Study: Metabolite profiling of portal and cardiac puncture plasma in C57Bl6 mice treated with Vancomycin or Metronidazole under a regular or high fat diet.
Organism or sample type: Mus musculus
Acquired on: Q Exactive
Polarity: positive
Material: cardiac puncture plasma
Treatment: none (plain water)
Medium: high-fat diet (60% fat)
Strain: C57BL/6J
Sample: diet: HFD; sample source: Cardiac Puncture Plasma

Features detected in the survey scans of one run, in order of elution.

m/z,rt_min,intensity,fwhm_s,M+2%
128.070,13.14,1.8e5,8,-
74.097,13.15,1.6e5,1,-
75.099,13.18,4.1e5,3,-
79.021,13.20,2.6e6,2,-
79.021,13.23,2.3e6,1,-
79.021,13.26,2.4e6,1,-
79.021,13.28,2.3e6,3,-
79.021,13.28,2.2e6,1,-
75.099,13.28,4.4e5,5,-
128.070,13.30,1.9e5,4,-
118.064,13.36,2.0e5,35,-
79.021,13.38,2.6e6,3,-
79.021,13.40,2.6e6,2,-
102.127,13.45,2.0e6,4,-
171.148,13.45,5.8e5,18,-
126.054,13.46,2.5e5,2,-
79.021,13.46,2.4e6,1,-
79.021,13.49,2.3e6,1,-
128.070,13.51,1.8e5,13,-
79.021,13.52,2.2e6,2,-
214.077,13.54,1.8e5,164,-
102.127,13.55,2.1e6,15,-
79.021,13.55,2.4e6,2,-
100.075,13.56,1.9e5,117,-
163.132,13.57,7.4e5,58,-
125.986,13.57,7.3e5,5,-
118.064,13.57,1.9e5,16,-
79.021,13.63,2.1e6,2,-
79.021,13.66,1.9e6,1,-
79.021,13.68,2.3e6,3,-
125.985,13.68,7.3e5,23,-
171.148,13.72,5.4e5,18,-
79.021,13.72,2.3e6,3,-
141.958,13.73,6.2e5,47,-
102.127,13.76,1.9e6,2,-
79.021,13.77,2.3e6,4,-
79.021,13.78,2.0e6,1,-
129.101,13.84,4.0e5,7,-
79.021,13.85,2.4e6,4,-
75.099,13.85,4.3e5,2,-
